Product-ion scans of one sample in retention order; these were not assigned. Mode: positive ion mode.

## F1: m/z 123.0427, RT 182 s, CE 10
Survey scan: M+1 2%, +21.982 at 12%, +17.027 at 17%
109.4168 ... 100% | 58.6753 ... 83% | 71.3750 ... 83% | 71.6467 ... 83% | 95.9877 ... 83% | 103.6135 ... 83% | 109.4945 ... 83% | 114.6223 ... 83% | 62.8169 ... 78%

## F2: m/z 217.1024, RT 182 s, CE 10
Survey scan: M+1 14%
217.1034 ... 100% | 212.0021 ... 20% | 71.9291 ... 10% | 172.1661 ... 10% | 61.0086 ... 10% | 124.0981 ... 10%

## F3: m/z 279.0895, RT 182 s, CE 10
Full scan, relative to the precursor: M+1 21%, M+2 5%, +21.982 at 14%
201.0486 ... 100% | 145.0621 ... 60% | 279.0887 ... 55% | 183.0334 ... 37% | 212.8909 ... 36% | 238.0144 ... 33% | 205.1032 ... 28% | 239.9561 ... 28% | 152.1312 ... 25% | 203.2484 ... 25% | 67.8946 ... 24% | 171.0318 ... 22% | 262.0300 ... 22% | 69.9353 ... 22% | 134.0957 ... 21% | 232.9013 ... 21% | 274.9491 ... 21%

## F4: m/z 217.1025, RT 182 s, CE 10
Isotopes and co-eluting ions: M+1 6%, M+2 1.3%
154.1825 ... 100% | 55.0556 ... 39% | 171.8445 ... 37% | 53.0147 ... 34% | 58.8962 ... 34% | 61.0250 ... 34% | 136.9297 ... 34% | 193.1058 ... 34%

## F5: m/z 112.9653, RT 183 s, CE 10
87.4961 ... 100% | 52.0556 ... 44% | 59.9993 ... 42% | 85.0430 ... 42% | 94.6080 ... 39%

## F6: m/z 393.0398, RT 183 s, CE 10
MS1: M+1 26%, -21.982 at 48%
393.0430 ... 100% | 389.1763 ... 40% | 189.2339 ... 23% | 347.9594 ... 23% | 348.2580 ... 23% | 284.1929 ... 22% | 231.1389 ... 20% | 378.0492 ... 20% | 264.8411 ... 19%

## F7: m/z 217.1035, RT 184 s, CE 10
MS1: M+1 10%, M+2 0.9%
217.1046 ... 100% | 202.1057 ... 84% | 136.9312 ... 65% | 191.0003 ... 65% | 162.0598 ... 37% | 75.9213 ... 34% | 195.0405 ... 34% | 196.9742 ... 34% | 80.9809 ... 28% | 85.8641 ... 28% | 95.8985 ... 28% | 63.0741 ... 28% | 85.9120 ... 26%

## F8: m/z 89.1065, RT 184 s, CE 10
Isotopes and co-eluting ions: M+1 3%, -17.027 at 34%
59.6719 ... 100% | 84.4854 ... 89% | 63.7409 ... 83% | 79.3876 ... 83% | 84.3543 ... 83% | 70.3427 ... 78% | 72.7997 ... 78%

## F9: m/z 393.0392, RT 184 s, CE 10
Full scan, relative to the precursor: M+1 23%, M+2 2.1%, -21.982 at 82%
393.0381 ... 100% | 188.8353 ... 30% | 176.0295 ... 23% | 151.1342 ... 22% | 261.0219 ... 18% | 82.9930 ... 17% | 235.2217 ... 17% | 69.0653 ... 16% | 83.0077 ... 16% | 167.8317 ... 16% | 126.0914 ... 15% | 178.0680 ... 15% | 178.1460 ... 15% | 188.8475 ... 15% | 318.8940 ... 15% | 87.8749 ... 14% | 251.8013 ... 14% | 255.7778 ... 14%

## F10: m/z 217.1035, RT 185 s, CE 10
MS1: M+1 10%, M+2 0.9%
217.1021 ... 100% | 66.9862 ... 40% | 141.0092 ... 26% | 116.0328 ... 22% | 130.8672 ... 19% | 134.0640 ... 19% | 102.0780 ... 18% | 113.1181 ... 17% | 180.2150 ... 17% | 190.9586 ... 17%

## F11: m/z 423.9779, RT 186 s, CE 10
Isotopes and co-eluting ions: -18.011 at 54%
216.9542 ... 100% | 319.9707 ... 56% | 390.9882 ... 44% | 280.3364 ... 41% | 150.9813 ... 38% | 373.8167 ... 33% | 376.8695 ... 32% | 266.1959 ... 29% | 416.1903 ... 27% | 124.0360 ... 25% | 127.0971 ... 25% | 57.0650 ... 24% | 70.0561 ... 24% | 155.9956 ... 24% | 179.0721 ... 24% | 275.2005 ... 24% | 287.9449 ... 24% | 290.9788 ... 24%

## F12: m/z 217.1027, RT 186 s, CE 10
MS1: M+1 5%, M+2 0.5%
217.1045 ... 100% | 115.0523 ... 35% | 138.9922 ... 22% | 168.1120 ... 20% | 64.9382 ... 18% | 136.9355 ... 18% | 120.9338 ... 17% | 167.9091 ... 17% | 193.2030 ... 16%

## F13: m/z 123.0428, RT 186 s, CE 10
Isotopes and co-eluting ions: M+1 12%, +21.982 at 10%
123.0451 ... 100% | 51.4534 ... 78% | 74.1128 ... 64% | 82.9652 ... 55% | 79.1296 ... 45% | 96.2416 ... 45% | 72.2498 ... 42% | 86.2090 ... 42% | 91.2083 ... 42%

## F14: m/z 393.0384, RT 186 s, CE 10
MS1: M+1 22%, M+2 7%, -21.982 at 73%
393.0326 ... 100% | 299.8364 ... 33% | 284.9791 ... 30% | 145.0288 ... 26% | 233.0331 ... 26% | 294.7450 ... 22% | 218.8453 ... 20% | 219.1477 ... 20% | 342.7071 ... 20%

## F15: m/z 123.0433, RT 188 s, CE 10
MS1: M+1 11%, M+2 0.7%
66.8193 ... 100% | 71.9844 ... 98% | 56.5034 ... 57% | 52.8541 ... 55% | 117.7836 ... 49% | 59.7741 ... 39% | 59.0968 ... 38% | 59.1069 ... 32% | 83.2537 ... 32% | 107.4195 ... 32% | 74.4701 ... 32%

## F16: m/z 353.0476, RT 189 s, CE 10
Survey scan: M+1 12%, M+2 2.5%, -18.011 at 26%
307.0443 ... 100% | 123.0433 ... 85% | 135.0439 ... 85% | 134.0310 ... 80% | 338.1210 ... 76% | 105.0329 ... 75% | 353.0440 ... 68% | 189.0571 ... 63% | 160.8506 ... 61% | 216.0337 ... 56% | 179.0282 ... 54% | 178.0594 ... 49% | 229.9739 ... 49% | 176.0231 ... 47% | 107.0489 ... 46% | 264.0610 ... 41% | 133.0614 ... 37% | 236.1261 ... 36%

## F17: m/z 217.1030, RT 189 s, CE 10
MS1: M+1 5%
217.1051 ... 100% | 177.0110 ... 19% | 160.9697 ... 17% | 73.9377 ... 16% | 83.0387 ... 16% | 74.0722 ... 16% | 91.0435 ... 15% | 95.9605 ... 15% | 167.8120 ... 15%

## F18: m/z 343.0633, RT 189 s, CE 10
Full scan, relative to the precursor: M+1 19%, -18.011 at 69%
123.0433 ... 100% | 124.0474 ... 11% | 242.8968 ... 11% | 339.7462 ... 5% | 182.0519 ... 5% | 215.9440 ... 5% | 262.9152 ... 4% | 231.8575 ... 3% | 273.9816 ... 3% | 288.0670 ... 3% | 56.0721 ... 3% | 125.0760 ... 3% | 148.0131 ... 3% | 176.8878 ... 3% | 222.8868 ... 3% | 326.7985 ... 2%

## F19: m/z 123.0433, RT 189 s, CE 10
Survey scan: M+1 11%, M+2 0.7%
74.9156 ... 100% | 84.5613 ... 100% | 102.1298 ... 100% | 74.8521 ... 93% | 91.4977 ... 93%

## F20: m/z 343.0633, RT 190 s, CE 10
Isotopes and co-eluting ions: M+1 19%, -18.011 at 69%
123.0433 ... 100% | 124.0453 ... 9% | 343.0627 ... 7% | 77.0381 ... 7% | 151.0390 ... 6% | 105.0330 ... 5% | 235.0174 ... 5% | 206.0480 ... 5% | 187.9506 ... 5% | 297.0646 ... 3% | 245.9822 ... 3% | 297.0463 ... 3% | 83.0946 ... 3% | 76.0398 ... 3% | 182.1978 ... 3% | 108.9091 ... 3% | 239.2103 ... 3% | 339.7280 ... 3%

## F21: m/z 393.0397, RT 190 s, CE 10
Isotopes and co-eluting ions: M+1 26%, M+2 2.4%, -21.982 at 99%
291.7895 ... 100% | 393.0342 ... 78% | 375.0262 ... 48% | 365.0422 ... 25% | 245.1474 ... 18% | 255.2321 ... 18% | 279.1288 ... 18% | 182.0964 ... 16% | 388.7053 ... 16% | 62.9322 ... 15% | 148.1444 ... 15% | 362.1815 ... 15%

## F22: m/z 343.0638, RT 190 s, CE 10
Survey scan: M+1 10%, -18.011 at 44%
123.0430 ... 100% | 124.0460 ... 22% | 343.0681 ... 9% | 160.9911 ... 4% | 329.1335 ... 3% | 325.9199 ... 3% | 189.0547 ... 3% | 278.0291 ... 3% | 279.2384 ... 3%

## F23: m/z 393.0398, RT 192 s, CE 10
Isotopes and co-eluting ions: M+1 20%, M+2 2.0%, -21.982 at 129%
393.0457 ... 100% | 233.0204 ... 60% | 293.9942 ... 56% | 135.0413 ... 45% | 77.9880 ... 39% | 177.9558 ... 32% | 365.0422 ... 24% | 141.9631 ... 23% | 232.9677 ... 20% | 163.0394 ... 19% | 319.8138 ... 19% | 330.0818 ... 19% | 365.3176 ... 18% | 190.7866 ... 17% | 255.9090 ... 17% | 266.0820 ... 17%

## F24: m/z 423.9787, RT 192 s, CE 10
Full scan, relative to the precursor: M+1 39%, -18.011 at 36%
215.9566 ... 100% | 200.9895 ... 83% | 117.0308 ... 82% | 319.9644 ... 68% | 163.0406 ... 63% | 338.0121 ... 58% | 235.9883 ... 53% | 257.9951 ... 45% | 214.8543 ... 43% | 93.9588 ... 42% | 405.9630 ... 42% | 83.0487 ... 38% | 94.0586 ... 38% | 278.9828 ... 35% | 405.9541 ... 33% | 295.0872 ... 30% | 347.9644 ... 30% | 245.9650 ... 28%

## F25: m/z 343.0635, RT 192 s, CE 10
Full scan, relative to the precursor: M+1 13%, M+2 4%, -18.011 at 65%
123.0430 ... 100% | 326.8479 ... 7% | 105.0348 ... 6% | 163.0360 ... 5% | 125.0506 ... 5% | 105.0283 ... 4% | 261.8937 ... 3% | 55.0183 ... 3% | 159.0378 ... 2% | 297.0576 ... 2%

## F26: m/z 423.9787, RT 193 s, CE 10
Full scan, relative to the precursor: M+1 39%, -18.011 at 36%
174.9943 ... 100% | 400.8708 ... 98% | 215.9602 ... 95% | 411.0253 ... 68% | 216.9545 ... 65% | 316.9905 ... 63% | 189.9645 ... 58% | 218.9957 ... 54% | 307.9700 ... 51% | 342.8920 ... 47% | 223.9555 ... 44% | 231.9485 ... 39% | 276.9784 ... 35% | 303.9668 ... 35% | 275.9720 ... 33% | 215.9514 ... 30% | 331.9724 ... 30% | 185.1716 ... 28%

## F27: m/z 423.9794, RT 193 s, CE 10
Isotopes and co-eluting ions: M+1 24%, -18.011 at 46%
215.9598 ... 100% | 163.0367 ... 69% | 277.8896 ... 45% | 251.9781 ... 41% | 204.9524 ... 40% | 218.9959 ... 39% | 343.6810 ... 33% | 281.9332 ... 29% | 399.8576 ... 27% | 165.9430 ... 26% | 216.9531 ... 26% | 269.1267 ... 25% | 187.9721 ... 24% | 248.8354 ... 24% | 249.9812 ... 23% | 193.0266 ... 22% | 273.8908 ... 20% | 275.9662 ... 20%

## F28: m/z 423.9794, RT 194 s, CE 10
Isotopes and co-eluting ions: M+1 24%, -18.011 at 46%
215.9562 ... 100% | 389.9702 ... 60% | 405.9690 ... 52% | 187.9678 ... 49% | 216.9663 ... 40% | 233.9723 ... 30% | 277.9579 ... 25% | 216.9568 ... 25% | 231.9572 ... 24% | 390.9742 ... 23% | 145.0272 ... 22% | 207.9550 ... 20% | 275.9651 ... 20% | 217.9621 ... 19% | 125.9481 ... 18% | 278.9949 ... 18% | 294.8958 ... 17% | 269.0891 ... 16%

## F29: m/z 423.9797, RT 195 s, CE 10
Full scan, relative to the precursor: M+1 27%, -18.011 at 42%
215.9621 ... 100% | 237.1590 ... 81% | 405.9719 ... 76% | 303.9710 ... 74% | 358.9093 ... 51% | 415.7258 ... 50% | 423.9785 ... 47% | 406.4739 ... 46% | 232.9663 ... 46% | 277.9593 ... 42% | 135.0426 ... 39% | 231.9600 ... 35% | 271.9821 ... 35% | 319.9676 ... 35% | 214.9523 ... 32% | 340.9060 ... 32% | 224.8455 ... 31% | 232.9579 ... 31%

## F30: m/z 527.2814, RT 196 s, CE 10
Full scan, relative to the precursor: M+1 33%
291.1674 ... 100% | 527.2824 ... 96% | 222.1107 ... 75% | 220.0948 ... 33% | 289.1521 ... 29% | 292.1733 ... 19% | 263.1726 ... 19% | 192.1001 ... 18% | 291.1590 ... 16% | 264.1786 ... 16% | 510.2697 ... 15% | 193.0997 ... 15% | 218.2249 ... 15% | 497.5074 ... 14% | 257.8347 ... 13% | 405.9721 ... 10% | 293.1797 ... 10% | 155.1157 ... 9%

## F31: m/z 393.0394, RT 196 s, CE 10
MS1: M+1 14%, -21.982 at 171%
393.0372 ... 100% | 233.0257 ... 44% | 117.0361 ... 12% | 377.0466 ... 9% | 185.0189 ... 8% | 291.8824 ... 7% | 135.0435 ... 6% | 351.0040 ... 6% | 149.0220 ... 6% | 365.0408 ... 6% | 375.2148 ... 6% | 107.0492 ... 5% | 222.9852 ... 5% | 379.0578 ... 5% | 325.8108 ... 5% | 147.0436 ... 4% | 231.9908 ... 4% | 295.1773 ... 4%

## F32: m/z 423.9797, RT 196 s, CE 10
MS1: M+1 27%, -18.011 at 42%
217.9616 ... 100% | 276.9793 ... 75% | 326.8979 ... 66% | 214.9494 ... 59% | 145.0301 ... 56% | 201.9532 ... 56% | 405.9729 ... 54% | 215.9566 ... 51% | 271.8956 ... 49% | 189.9728 ... 48% | 275.9685 ... 48% | 405.9630 ... 46% | 198.0446 ... 44% | 216.9482 ... 44% | 319.9772 ... 44% | 305.9502 ... 38% | 186.9556 ... 36% | 189.9782 ... 35%

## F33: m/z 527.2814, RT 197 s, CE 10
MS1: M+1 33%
527.2792 ... 100% | 291.1678 ... 95% | 263.1735 ... 21% | 192.1020 ... 20% | 222.1108 ... 19% | 289.1520 ... 18% | 136.0763 ... 14% | 379.1103 ... 11% | 222.1038 ... 10% | 474.9051 ... 10% | 155.1156 ... 10% | 263.9723 ... 10% | 221.0940 ... 9% | 215.9615 ... 8% | 163.0366 ... 8% | 237.9806 ... 7% | 220.0903 ... 7% | 258.8291 ... 7%

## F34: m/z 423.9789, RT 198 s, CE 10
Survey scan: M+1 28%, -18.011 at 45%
215.9593 ... 100% | 215.9823 ... 24% | 231.9537 ... 24% | 125.9523 ... 23% | 217.9606 ... 22% | 165.9458 ... 21% | 405.9630 ... 18% | 214.9494 ... 18% | 266.8845 ... 18% | 237.9765 ... 17% | 249.9639 ... 17% | 182.9773 ... 16% | 380.0775 ... 16% | 406.9278 ... 16% | 332.9725 ... 15% | 275.9794 ... 15% | 275.9703 ... 13% | 289.9636 ... 13%

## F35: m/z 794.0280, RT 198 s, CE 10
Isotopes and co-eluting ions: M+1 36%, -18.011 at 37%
389.9732 ... 100% | 215.9587 ... 63% | 405.9712 ... 58% | 275.9805 ... 48% | 794.0178 ... 46% | 423.9740 ... 37% | 216.9571 ... 36% | 776.0248 ... 34% | 377.9880 ... 33% | 164.0392 ... 31% | 407.9792 ... 30% | 163.0381 ... 29% | 331.9686 ... 27% | 794.0363 ... 26% | 187.9534 ... 26% | 275.9711 ... 26% | 381.9826 ... 24% | 315.9756 ... 21%

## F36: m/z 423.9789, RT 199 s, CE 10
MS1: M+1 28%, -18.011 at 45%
215.9596 ... 100% | 331.9615 ... 21% | 339.0028 ... 21% | 136.0624 ... 19% | 214.9546 ... 17% | 163.9666 ... 14% | 291.3245 ... 14% | 160.0354 ... 13% | 390.9699 ... 12% | 406.9677 ... 11% | 233.9581 ... 11% | 218.9684 ... 11% | 217.9665 ... 10% | 275.9829 ... 9% | 407.1748 ... 9% | 342.9107 ... 8% | 143.9596 ... 8% | 216.9531 ... 8%

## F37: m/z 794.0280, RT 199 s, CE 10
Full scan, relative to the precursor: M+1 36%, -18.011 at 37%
215.9592 ... 100% | 275.9791 ... 71% | 583.9938 ... 68% | 565.9815 ... 57% | 389.9726 ... 48% | 794.0243 ... 48% | 163.0374 ... 43% | 407.9836 ... 39% | 377.9763 ... 32% | 579.9947 ... 31% | 227.9700 ... 29% | 539.9910 ... 28% | 145.0259 ... 27% | 721.9930 ... 27% | 276.9759 ... 27% | 579.9788 ... 27% | 406.9706 ... 23% | 776.0258 ... 22%

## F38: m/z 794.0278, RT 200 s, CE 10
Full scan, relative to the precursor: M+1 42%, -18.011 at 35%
215.9578 ... 100% | 163.0368 ... 71% | 794.0284 ... 70% | 389.9749 ... 68% | 778.0333 ... 51% | 407.9861 ... 48% | 275.9725 ... 46% | 408.9821 ... 41% | 776.0181 ... 38% | 275.9821 ... 27% | 423.9783 ... 26% | 760.0195 ... 26% | 406.9611 ... 25% | 568.0081 ... 23% | 579.9811 ... 21% | 331.9673 ... 21% | 597.9830 ... 20% | 378.9769 ... 20%

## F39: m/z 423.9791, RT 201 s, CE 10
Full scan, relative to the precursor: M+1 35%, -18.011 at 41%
215.9541 ... 100% | 234.9760 ... 89% | 195.9544 ... 75% | 217.9587 ... 62% | 275.9938 ... 60% | 215.9594 ... 53% | 187.9566 ... 48% | 262.9873 ... 45% | 277.9785 ... 39% | 379.1597 ... 39% | 390.9785 ... 39% | 389.9653 ... 34% | 101.1278 ... 33% | 376.8907 ... 31% | 161.1971 ... 27% | 275.9792 ... 27% | 65.0903 ... 26% | 407.9864 ... 26%

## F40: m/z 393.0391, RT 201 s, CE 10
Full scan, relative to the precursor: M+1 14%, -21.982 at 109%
393.0371 ... 100% | 233.0249 ... 12% | 347.0315 ... 10% | 353.0458 ... 10% | 121.0637 ... 8% | 365.0451 ... 8% | 142.9257 ... 7% | 222.1082 ... 7% | 93.0711 ... 7% | 185.0181 ... 6% | 314.8888 ... 6% | 164.0439 ... 6% | 216.8149 ... 6% | 210.8820 ... 4% | 203.9593 ... 4% | 317.8354 ... 4% | 123.0421 ... 3% | 98.0152 ... 3%

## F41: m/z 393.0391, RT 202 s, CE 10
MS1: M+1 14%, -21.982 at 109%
393.0380 ... 100% | 233.0237 ... 21% | 189.0105 ... 10% | 359.9643 ... 8% | 215.0102 ... 8% | 375.0285 ... 8% | 129.1006 ... 7% | 315.7956 ... 7% | 316.1350 ... 7% | 376.0299 ... 6% | 287.0992 ... 5% | 289.2597 ... 5% | 55.9773 ... 5% | 317.0214 ... 5%

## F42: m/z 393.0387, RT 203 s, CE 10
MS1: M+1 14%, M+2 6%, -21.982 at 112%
393.0369 ... 100% | 233.0252 ... 15% | 375.0309 ... 11% | 214.0910 ... 10% | 282.1381 ... 10% | 369.3670 ... 10% | 377.0316 ... 9% | 363.0327 ... 9% | 280.8317 ... 8% | 377.0385 ... 7% | 231.1785 ... 6% | 161.0501 ... 6% | 163.0226 ... 6% | 163.0399 ... 5% | 116.0516 ... 5% | 138.9665 ... 4% | 85.9945 ... 4% | 98.9760 ... 4%

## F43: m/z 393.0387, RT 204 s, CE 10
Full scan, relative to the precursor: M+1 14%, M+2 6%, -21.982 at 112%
393.0367 ... 100% | 233.0233 ... 23% | 160.0790 ... 8% | 216.0192 ... 7% | 185.0199 ... 7% | 125.0415 ... 7% | 366.0502 ... 7% | 154.9291 ... 7% | 245.0965 ... 7% | 143.0714 ... 6% | 379.9983 ... 5% | 149.0221 ... 5% | 234.0316 ... 4% | 275.9793 ... 4% | 365.0397 ... 4% | 116.0155 ... 4% | 367.8569 ... 4% | 65.9938 ... 4%

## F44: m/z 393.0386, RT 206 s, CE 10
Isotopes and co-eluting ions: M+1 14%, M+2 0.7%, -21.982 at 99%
233.0239 ... 100% | 145.0264 ... 40% | 375.0324 ... 30% | 206.0213 ... 26% | 224.8329 ... 25% | 347.0396 ... 21% | 247.0123 ... 21% | 136.0361 ... 19% | 310.8031 ... 18% | 68.9974 ... 18% | 113.9026 ... 16% | 150.0289 ... 14% | 95.0093 ... 12% | 336.7097 ... 12%

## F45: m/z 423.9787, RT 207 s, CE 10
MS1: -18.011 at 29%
327.0703 ... 100% | 145.0265 ... 90% | 263.8622 ... 72% | 405.9733 ... 64% | 334.0136 ... 54% | 215.9454 ... 51% | 216.9534 ... 44% | 314.8857 ... 44% | 321.7387 ... 44% | 217.9621 ... 41% | 59.0347 ... 38% | 171.9019 ... 38% | 172.0549 ... 38% | 236.0559 ... 38% | 85.9871 ... 36% | 96.0805 ... 36% | 197.1583 ... 36% | 338.8745 ... 36%

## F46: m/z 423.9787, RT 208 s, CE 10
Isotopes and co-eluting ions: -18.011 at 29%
215.9568 ... 100% | 163.0375 ... 80% | 253.2920 ... 56% | 154.0844 ... 51% | 164.0397 ... 51% | 217.9609 ... 36% | 243.9829 ... 36% | 275.9693 ... 31% | 230.8896 ... 30% | 136.9848 ... 26% | 173.1391 ... 25% | 194.7694 ... 25% | 302.9899 ... 25% | 386.8969 ... 23%

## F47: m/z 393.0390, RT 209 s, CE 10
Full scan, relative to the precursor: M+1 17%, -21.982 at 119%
393.0367 ... 100% | 233.0226 ... 22% | 242.8250 ... 20% | 274.9493 ... 15% | 330.2425 ... 13% | 99.0420 ... 12% | 390.7953 ... 10% | 149.8279 ... 9% | 337.0968 ... 9% | 70.9753 ... 8% | 90.0599 ... 8% | 157.1157 ... 8% | 207.7912 ... 8% | 250.9656 ... 8% | 365.0464 ... 8% | 116.8511 ... 8% | 184.8090 ... 8% | 206.9870 ... 8%

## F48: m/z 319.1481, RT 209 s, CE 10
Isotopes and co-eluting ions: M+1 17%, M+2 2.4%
277.1248 ... 100% | 319.1487 ... 88% | 284.1084 ... 86% | 259.1183 ... 48% | 168.9504 ... 46% | 232.0699 ... 37% | 151.0653 ... 27% | 285.1144 ... 24% | 231.0744 ... 24% | 278.1289 ... 24% | 285.0876 ... 21% | 188.9572 ... 17% | 106.0628 ... 15% | 111.0543 ... 15% | 233.0898 ... 13% | 218.9861 ... 13% | 171.9787 ... 12% | 203.1026 ... 12%

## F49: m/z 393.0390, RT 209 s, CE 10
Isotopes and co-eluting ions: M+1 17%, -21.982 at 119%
393.0367 ... 100% | 360.9644 ... 42% | 98.9725 ... 28% | 251.9885 ... 23% | 263.1018 ... 23% | 375.1136 ... 23% | 374.1195 ... 22% | 232.9492 ... 21% | 275.9720 ... 18% | 349.0446 ... 17% | 280.1208 ... 16% | 185.0091 ... 15% | 355.0190 ... 15% | 135.9559 ... 15% | 387.2751 ... 14% | 357.9515 ... 12%

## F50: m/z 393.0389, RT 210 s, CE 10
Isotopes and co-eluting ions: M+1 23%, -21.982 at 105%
393.0383 ... 100% | 374.1084 ... 81% | 227.9004 ... 65% | 274.0058 ... 48% | 334.0098 ... 48% | 145.8661 ... 44% | 291.7966 ... 40% | 238.9234 ... 36% | 333.8945 ... 29% | 215.0166 ... 24% | 288.1940 ... 23% | 314.1759 ... 21% | 318.7158 ... 20% | 78.0874 ... 19% | 188.8505 ... 19% | 231.0556 ... 19% | 235.2334 ... 19% | 235.8606 ... 19%

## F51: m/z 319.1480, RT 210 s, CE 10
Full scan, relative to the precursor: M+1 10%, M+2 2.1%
284.1093 ... 100% | 177.0519 ... 48% | 231.0739 ... 39% | 232.1288 ... 34% | 117.0323 ... 31% | 281.0465 ... 28% | 189.1049 ... 22% | 285.1082 ... 21% | 147.1128 ... 20% | 202.0930 ... 19% | 259.1181 ... 19% | 89.0361 ... 15% | 177.0461 ... 13% | 232.9499 ... 13% | 187.0887 ... 12% | 145.0310 ... 12% | 145.0265 ... 10% | 149.0605 ... 10%

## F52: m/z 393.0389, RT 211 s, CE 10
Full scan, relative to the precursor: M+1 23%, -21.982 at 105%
233.0239 ... 100% | 393.0332 ... 87% | 85.0138 ... 73% | 375.1207 ... 55% | 201.0143 ... 48% | 189.1607 ... 42% | 370.0871 ... 41% | 223.1141 ... 36% | 365.0338 ... 33% | 376.0264 ... 32% | 278.1366 ... 29% | 285.7912 ... 29% | 374.1134 ... 26% | 229.1511 ... 22% | 342.6768 ... 22% | 168.9439 ... 21% | 364.4455 ... 21% | 369.8367 ... 19%

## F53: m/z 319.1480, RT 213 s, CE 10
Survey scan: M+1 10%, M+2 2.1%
89.0378 ... 100% | 100.9901 ... 57% | 201.9606 ... 57% | 117.0302 ... 55% | 277.1278 ... 47% | 209.0162 ... 43% | 105.0315 ... 33% | 101.8592 ... 29% | 217.0403 ... 29% | 130.9098 ... 27%

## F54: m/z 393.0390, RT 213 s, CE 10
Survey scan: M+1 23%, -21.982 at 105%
393.0426 ... 100% | 163.0393 ... 78% | 233.0212 ... 54% | 209.9104 ... 32% | 200.9861 ... 24% | 234.0223 ... 24% | 260.9304 ... 21% | 331.8012 ... 18% | 140.0724 ... 17% | 309.0099 ... 17% | 115.1278 ... 15% | 279.9011 ... 15% | 374.1144 ... 15% | 145.0253 ... 13% | 305.8185 ... 12%

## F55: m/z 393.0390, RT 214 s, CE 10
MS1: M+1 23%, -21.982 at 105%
393.0414 ... 100% | 233.0204 ... 9% | 329.9210 ... 8% | 233.0260 ... 8% | 205.9769 ... 6% | 215.0116 ... 6% | 344.9706 ... 6% | 139.8154 ... 5% | 220.2065 ... 5% | 232.1038 ... 5% | 321.0259 ... 5% | 139.0776 ... 5% | 116.0682 ... 5% | 208.8511 ... 5% | 359.0668 ... 5%

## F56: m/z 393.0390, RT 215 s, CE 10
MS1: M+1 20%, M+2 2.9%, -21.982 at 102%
393.0370 ... 100% | 233.0254 ... 25% | 383.4497 ... 23% | 163.0365 ... 14% | 211.9051 ... 12% | 203.0303 ... 10% | 220.9734 ... 10% | 314.8932 ... 10% | 253.3186 ... 9% | 353.0461 ... 9% | 325.9872 ... 9% | 377.0500 ... 8% | 160.1352 ... 8% | 191.8325 ... 8% | 281.2248 ... 7%

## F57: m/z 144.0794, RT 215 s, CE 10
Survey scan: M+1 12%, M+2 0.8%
144.0791 ... 100% | 88.9537 ... 20% | 117.0540 ... 19% | 102.9248 ... 16%

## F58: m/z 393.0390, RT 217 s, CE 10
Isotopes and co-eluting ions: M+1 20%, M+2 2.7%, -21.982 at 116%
366.8660 ... 100% | 233.0385 ... 94% | 214.1058 ... 89% | 365.0480 ... 78% | 364.2475 ... 56% | 323.2938 ... 40% | 325.1515 ... 37% | 79.0557 ... 32% | 233.0258 ... 27% | 393.0340 ... 25% | 166.9796 ... 24% | 329.8892 ... 24% | 359.0302 ... 24% | 138.1280 ... 22% | 350.9203 ... 22%

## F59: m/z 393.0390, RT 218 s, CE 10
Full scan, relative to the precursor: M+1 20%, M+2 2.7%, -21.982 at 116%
393.0370 ... 100% | 231.0637 ... 43% | 215.0177 ... 20% | 324.1260 ... 19% | 369.9197 ... 16% | 377.0489 ... 15% | 233.0265 ... 13% | 287.8893 ... 13% | 305.3410 ... 13% | 365.0590 ... 12% | 201.0174 ... 9% | 196.8598 ... 7%

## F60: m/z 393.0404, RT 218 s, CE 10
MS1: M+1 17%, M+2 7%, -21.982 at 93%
163.0371 ... 100% | 320.7643 ... 41% | 145.0315 ... 41% | 129.1013 ... 37% | 365.0392 ... 35% | 377.0476 ... 34% | 326.9429 ... 30% | 145.0235 ... 28% | 233.0231 ... 28% | 110.9225 ... 23% | 64.9490 ... 21% | 71.0901 ... 21% | 116.8630 ... 21% | 142.0471 ... 21% | 113.8924 ... 20% | 281.2285 ... 20% | 291.3358 ... 20% | 346.7774 ... 20%

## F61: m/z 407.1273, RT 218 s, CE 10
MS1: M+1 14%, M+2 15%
271.0501 ... 100% | 233.9561 ... 97% | 163.0389 ... 90% | 163.0340 ... 86% | 216.9534 ... 79% | 247.0562 ... 76% | 184.9754 ... 73% | 117.0355 ... 67% | 217.0066 ... 67% | 364.0137 ... 67% | 259.9745 ... 61% | 249.1009 ... 55% | 97.9943 ... 48% | 88.0860 ... 45% | 347.9109 ... 45% | 76.1004 ... 44% | 123.1177 ... 42% | 267.9176 ... 42%

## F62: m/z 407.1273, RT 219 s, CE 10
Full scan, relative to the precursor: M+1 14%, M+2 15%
297.9895 ... 100% | 163.0352 ... 95% | 137.0226 ... 65% | 233.9567 ... 60% | 317.9998 ... 60% | 215.9602 ... 59% | 216.9532 ... 40% | 388.0026 ... 36% | 243.0332 ... 29% | 116.1576 ... 25% | 202.9805 ... 25% | 108.1328 ... 24% | 218.0078 ... 24% | 277.9834 ... 24% | 103.0511 ... 22%

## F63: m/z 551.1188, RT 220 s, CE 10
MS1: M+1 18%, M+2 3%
163.0381 ... 100% | 393.0449 ... 41% | 374.0726 ... 36% | 551.1237 ... 31% | 551.1151 ... 27% | 218.9934 ... 22% | 145.0268 ... 22% | 164.0398 ... 18% | 135.0429 ... 9% | 411.0541 ... 8% | 200.9842 ... 7% | 263.0399 ... 7% | 176.9803 ... 5% | 394.0472 ... 5% | 117.0317 ... 5% | 387.0514 ... 5% | 411.0457 ... 5% | 429.0687 ... 4%

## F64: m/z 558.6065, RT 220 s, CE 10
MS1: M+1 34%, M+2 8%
163.0382 ... 100% | 215.9597 ... 16% | 117.0331 ... 14% | 145.0265 ... 14% | 408.0207 ... 12% | 409.0201 ... 12% | 164.0408 ... 12% | 135.0429 ... 10% | 408.0301 ... 9% | 145.0308 ... 8% | 89.0375 ... 8% | 301.9952 ... 8% | 374.0663 ... 7% | 494.8802 ... 6% | 378.9876 ... 5% | 558.6050 ... 5% | 320.0131 ... 4% | 410.0268 ... 4%

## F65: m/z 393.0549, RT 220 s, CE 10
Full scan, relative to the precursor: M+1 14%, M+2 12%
393.0546 ... 100% | 77.0375 ... 26% | 374.0755 ... 25% | 233.9584 ... 22% | 344.0374 ... 16% | 124.9871 ... 15% | 127.8893 ... 12% | 246.9040 ... 10% | 217.9647 ... 9% | 110.8448 ... 8% | 118.0362 ... 8% | 180.8694 ... 8% | 237.9475 ... 8% | 272.0825 ... 8% | 163.0420 ... 7% | 361.0387 ... 7% | 390.2421 ... 7%

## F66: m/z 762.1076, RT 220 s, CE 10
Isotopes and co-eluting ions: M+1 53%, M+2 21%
762.1055 ... 100% | 163.0367 ... 66% | 275.9671 ... 35% | 302.9903 ... 33% | 409.0207 ... 31% | 495.5358 ... 27% | 495.0499 ... 26% | 554.0407 ... 26% | 293.0112 ... 24% | 721.7435 ... 23% | 526.0335 ... 23% | 393.0531 ... 19% | 585.5804 ... 19% | 585.5601 ... 18% | 391.0102 ... 16% | 679.5931 ... 16% | 213.1058 ... 16% | 409.0336 ... 16%

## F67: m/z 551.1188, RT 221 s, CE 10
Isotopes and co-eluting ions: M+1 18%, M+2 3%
163.0374 ... 100% | 551.1188 ... 58% | 374.0722 ... 34% | 145.0255 ... 16% | 393.0458 ... 14% | 375.0376 ... 7% | 218.9933 ... 6% | 117.0341 ... 6% | 200.9816 ... 6% | 514.4908 ... 6% | 375.0688 ... 5% | 375.0800 ... 5% | 387.0573 ... 5% | 411.0575 ... 5% | 194.9980 ... 5% | 135.0452 ... 4% | 543.5742 ... 4% | 411.0821 ... 4%

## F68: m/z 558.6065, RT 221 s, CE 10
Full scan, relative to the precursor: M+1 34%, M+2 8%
163.0380 ... 100% | 145.0272 ... 34% | 135.0452 ... 21% | 164.0399 ... 15% | 408.0225 ... 15% | 215.9593 ... 12% | 329.9915 ... 11% | 409.0172 ... 10% | 164.0447 ... 9% | 558.6052 ... 8% | 409.0348 ... 8% | 371.9985 ... 8% | 117.0350 ... 7% | 89.0438 ... 7% | 408.0305 ... 6% | 148.0461 ... 5% | 152.0413 ... 5% | 362.0201 ... 5%

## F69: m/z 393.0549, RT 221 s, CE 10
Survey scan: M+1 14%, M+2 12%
393.0539 ... 100% | 233.0265 ... 34% | 374.0670 ... 23% | 163.0349 ... 21% | 117.0312 ... 17% | 155.0472 ... 16% | 145.0235 ... 16% | 237.0876 ... 16% | 380.3246 ... 16% | 201.0163 ... 14% | 136.9285 ... 14% | 123.0111 ... 13% | 350.8738 ... 11% | 330.9984 ... 10% | 363.7948 ... 10% | 166.0138 ... 9% | 168.9410 ... 9% | 74.0159 ... 8%

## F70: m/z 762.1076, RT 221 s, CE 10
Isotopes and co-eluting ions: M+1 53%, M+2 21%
762.1022 ... 100% | 456.8196 ... 30% | 573.0829 ... 23% | 163.0379 ... 23% | 217.9634 ... 23% | 745.0794 ... 21% | 409.0225 ... 20% | 483.7541 ... 19% | 578.0883 ... 19% | 671.3774 ... 19% | 233.9609 ... 18% | 300.0025 ... 18% | 375.0349 ... 17% | 495.0558 ... 17% | 587.5670 ... 17% | 372.9554 ... 16% | 588.0573 ... 15% | 339.0070 ... 15%

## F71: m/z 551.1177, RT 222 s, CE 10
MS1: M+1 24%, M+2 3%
374.0732 ... 100% | 124.9912 ... 92% | 505.1903 ... 76% | 163.0357 ... 65% | 375.0325 ... 60% | 511.8827 ... 48% | 551.1210 ... 48% | 202.9974 ... 45% | 393.0497 ... 45% | 117.0331 ... 37% | 306.0326 ... 35% | 347.0477 ... 35% | 351.0385 ... 35% | 490.2052 ... 35% | 199.0208 ... 32% | 395.0629 ... 32% | 145.0305 ... 31% | 135.0412 ... 29%

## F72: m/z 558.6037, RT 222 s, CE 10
163.0361 ... 100% | 408.0265 ... 77% | 152.9847 ... 68% | 432.1811 ... 66% | 362.0489 ... 50% | 429.7528 ... 47% | 145.0262 ... 46% | 216.9541 ... 45% | 365.0950 ... 45% | 351.0549 ... 42% | 89.0347 ... 38% | 326.9900 ... 34% | 356.0997 ... 32% | 490.5265 ... 32% | 123.0107 ... 31% | 164.0375 ... 31% | 334.0293 ... 31% | 135.0387 ... 30%

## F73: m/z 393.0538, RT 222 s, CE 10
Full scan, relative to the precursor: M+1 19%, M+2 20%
374.0749 ... 100% | 185.0123 ... 82% | 234.0657 ... 76% | 163.0386 ... 73% | 296.9535 ... 62% | 393.0539 ... 58% | 243.9375 ... 56% | 102.1059 ... 42% | 111.0451 ... 40% | 145.0283 ... 38% | 102.0919 ... 33% | 162.0030 ... 33% | 194.9236 ... 33% | 369.0471 ... 31%

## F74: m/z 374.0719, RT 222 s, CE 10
359.0742 ... 100% | 172.9889 ... 74% | 233.9247 ... 48% | 117.0300 ... 42% | 214.8254 ... 38% | 242.8650 ... 37% | 370.0506 ... 37% | 147.0439 ... 35% | 332.9688 ... 32% | 205.9574 ... 31% | 332.8250 ... 31% | 340.9195 ... 31% | 145.0289 ... 26% | 331.1326 ... 25% | 213.0058 ... 23% | 152.9860 ... 23% | 267.8805 ... 22% | 313.9138 ... 22%

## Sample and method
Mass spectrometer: Waters SYNAPT G2-S
